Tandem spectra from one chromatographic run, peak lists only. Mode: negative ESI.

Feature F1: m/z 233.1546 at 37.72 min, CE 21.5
100.9245|1;112.9842|7;137.0030|2;138.9988|25;157.8844|8;158.8829|3;158.8923|7;159.0651|3;159.8931|9;188.9420|6;200.8658|5;200.9393|34;201.8653|2;201.9402|31;233.1524|100

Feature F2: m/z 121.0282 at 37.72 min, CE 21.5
53.4809|2;63.0253|2;70.1531|3;70.1573|17;78.6920|2;86.7721|2;94.0284|4;102.1594|2;121.0282|100

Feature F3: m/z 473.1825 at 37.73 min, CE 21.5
68.9942|8;112.9842|100;425.4895|4

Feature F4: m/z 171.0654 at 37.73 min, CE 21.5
68.9942|11;74.9605|29;74.9640|6;76.9561|49;102.9555|15;109.0636|6;112.9843|100;117.0068|7;127.0751|84;127.1116|12;171.0661|31

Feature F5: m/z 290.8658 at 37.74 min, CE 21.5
164.8880|10;258.8759|100

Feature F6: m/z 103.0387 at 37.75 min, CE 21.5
57.0331|100;59.0122|7;59.0487|16;61.9867|5;103.0387|16

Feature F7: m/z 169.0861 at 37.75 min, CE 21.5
70.9073|12;71.0488|7;97.0648|7;125.0600|7;125.0959|100;169.0862|41

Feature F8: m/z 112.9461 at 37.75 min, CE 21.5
68.9943|100

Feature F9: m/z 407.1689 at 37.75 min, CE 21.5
68.9942|8;112.9842|100

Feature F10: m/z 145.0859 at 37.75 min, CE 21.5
83.0488|40;99.0800|22;99.9246|8;100.9322|43;101.0594|48;101.9325|6;115.9194|100;116.9197|12;145.0857|49

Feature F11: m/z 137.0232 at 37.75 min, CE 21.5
93.0332|98;93.0437|15;108.0203|24;137.0231|100

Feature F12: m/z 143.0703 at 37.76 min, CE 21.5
90.0807|41;90.9958|42;113.8464|46;113.9251|100

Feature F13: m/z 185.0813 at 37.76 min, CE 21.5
70.9751|20;123.0804|9;125.0958|16;140.8987|72;141.0910|64;156.8938|100;185.0811|43

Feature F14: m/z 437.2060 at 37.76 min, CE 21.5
68.9942|9;112.9842|100

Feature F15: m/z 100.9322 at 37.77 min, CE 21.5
99.9244|30;100.9245|55;100.9321|100;100.9447|77;101.0231|4

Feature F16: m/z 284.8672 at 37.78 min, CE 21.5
71.0240|8;71.0283|4;112.9844|8;158.8899|11;252.8771|100

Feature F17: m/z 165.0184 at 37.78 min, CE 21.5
69.9479|84;71.0633|9;100.8498|10;121.0282|100;121.0646|21;129.1323|9;149.0085|10;165.0180|32

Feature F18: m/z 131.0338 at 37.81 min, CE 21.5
85.0643|32;87.0437|100;89.0755|8;92.0994|9;99.9246|11;108.8643|10;113.9252|17;131.0338|36

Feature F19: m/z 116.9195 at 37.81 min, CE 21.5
71.0489|7;73.0280|56;99.9244|100;100.9243|13

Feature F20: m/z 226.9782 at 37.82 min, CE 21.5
68.9942|8;112.9842|100

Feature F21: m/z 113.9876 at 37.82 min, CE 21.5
68.9943|100;69.9976|86;113.9876|17

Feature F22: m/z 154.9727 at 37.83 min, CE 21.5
58.9900|11;60.9856|26;68.9943|20;112.9843|100

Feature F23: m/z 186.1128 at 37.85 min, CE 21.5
99.9243|3;125.0959|62;142.8971|13;158.8919|23;186.1127|100

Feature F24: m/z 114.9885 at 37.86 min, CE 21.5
59.0487|4;68.9943|100;69.9977|5;71.0123|7;97.9300|7;99.9243|26;114.9885|11

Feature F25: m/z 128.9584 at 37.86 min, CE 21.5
55.9613|14;57.0166|15;61.9868|16;85.0280|100;101.0230|21;116.9667|15

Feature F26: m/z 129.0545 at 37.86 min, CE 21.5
61.9868|39;85.0279|100;101.0228|36;101.1393|22;129.0541|46

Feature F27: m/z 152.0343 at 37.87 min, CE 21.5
78.9575|5;108.0446|5;109.0282|3;119.8987|3;120.8957|5;122.0363|4;139.9973|3;152.0342|100

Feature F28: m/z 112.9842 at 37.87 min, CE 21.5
68.9943|100;69.0307|6;112.9843|9

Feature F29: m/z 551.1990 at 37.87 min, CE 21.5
68.9942|10;112.9843|100

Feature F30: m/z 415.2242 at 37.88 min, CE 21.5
99.0492|63;112.9843|100;211.0120|61;219.0397|72;339.7706|69

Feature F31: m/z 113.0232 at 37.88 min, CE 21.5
68.9943|100

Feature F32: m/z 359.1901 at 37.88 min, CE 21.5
112.9842|65;233.1658|100;295.1805|50;301.3518|23

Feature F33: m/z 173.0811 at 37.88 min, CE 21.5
59.0124|9;68.9752|71;76.9573|3;78.9531|5;111.0802|64;112.9843|16;127.1116|4;129.0544|4;129.0905|6;155.8858|5;156.8937|5;173.0810|100

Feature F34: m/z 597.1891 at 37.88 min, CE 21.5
100.9322|16;112.9844|17;115.9194|44;158.9745|100

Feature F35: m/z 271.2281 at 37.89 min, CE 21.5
68.9942|4;112.9843|100;271.2281|70

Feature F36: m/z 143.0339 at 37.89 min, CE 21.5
61.9867|43;64.7129|41;71.1686|84;71.1733|100;71.1767|94;80.2059|44;87.4888|36;108.7014|45;113.9253|57;135.3546|39

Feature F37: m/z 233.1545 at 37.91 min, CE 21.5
97.0643|2;112.9840|9;137.0031|2;138.9988|24;157.8841|9;158.8836|4;158.8922|9;159.0651|2;159.8933|10;176.9410|2;188.9416|7;200.8652|3;200.9394|33;201.8647|4;201.9403|32;233.1523|100

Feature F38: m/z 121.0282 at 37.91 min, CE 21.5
50.4282|2;50.5434|2;54.6629|2;55.4845|2;70.2812|20;71.7480|2;85.8234|2;94.0284|3;121.0282|100

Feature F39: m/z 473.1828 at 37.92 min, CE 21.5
68.9940|6;70.5991|16;70.6033|10;79.5998|4;112.9843|100;242.4505|4

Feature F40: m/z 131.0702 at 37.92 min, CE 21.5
59.0125|13;85.0645|42;87.0437|100;113.0228|18;113.9249|49;131.0701|65

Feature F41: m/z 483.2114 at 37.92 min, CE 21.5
112.9842|65;115.9197|26;158.9743|100;211.7795|16;288.7706|20;467.3999|21

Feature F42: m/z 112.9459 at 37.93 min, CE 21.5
68.9943|100

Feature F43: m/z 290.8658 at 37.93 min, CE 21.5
164.8882|13;258.8758|100

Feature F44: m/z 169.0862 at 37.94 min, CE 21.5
71.0486|9;97.0642|6;123.0799|5;125.0596|10;125.0960|100;169.0862|45

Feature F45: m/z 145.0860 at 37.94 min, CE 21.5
83.0488|41;90.9494|5;99.0800|27;99.9240|9;100.9324|38;101.0593|61;115.9195|100;116.9195|10;145.0859|41

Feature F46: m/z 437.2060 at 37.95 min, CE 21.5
68.9943|9;112.9843|100

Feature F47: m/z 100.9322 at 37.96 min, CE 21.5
89.8944|3;100.9322|100

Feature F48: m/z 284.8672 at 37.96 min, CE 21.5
71.0230|4;71.0273|10;112.9844|13;158.8899|10;252.8773|100;284.8658|5

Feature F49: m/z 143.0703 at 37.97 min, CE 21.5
62.1590|42;71.1683|100;71.1733|85;71.1765|81;74.3199|48;77.6515|44;99.0439|64;113.9248|61;138.4337|39;143.0702|48

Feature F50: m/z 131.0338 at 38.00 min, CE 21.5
70.9946|73;85.0645|37;87.0437|100;104.0082|12;113.9246|28;131.0337|43

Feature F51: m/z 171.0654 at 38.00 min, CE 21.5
68.9942|9;74.9603|24;76.9561|44;102.9555|13;109.0644|7;111.0803|8;112.9842|100;117.0072|7;127.0752|75;127.1115|10;127.9245|6;149.9189|6;156.9346|6;171.0653|51

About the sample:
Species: Solanum lycopersicum
Acquired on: Thermo Q Exactive Plus Orbitrap
Preparation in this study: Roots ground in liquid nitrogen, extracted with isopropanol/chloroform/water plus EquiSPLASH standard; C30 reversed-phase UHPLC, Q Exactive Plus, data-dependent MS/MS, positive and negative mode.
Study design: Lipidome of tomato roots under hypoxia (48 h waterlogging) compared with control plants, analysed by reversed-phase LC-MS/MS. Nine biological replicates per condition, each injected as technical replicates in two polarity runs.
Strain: Moneymaker
Treatment: hypoxia (48 h waterlogging)
Material: roots
Method: C30 reversed phase, negative mode
Extract: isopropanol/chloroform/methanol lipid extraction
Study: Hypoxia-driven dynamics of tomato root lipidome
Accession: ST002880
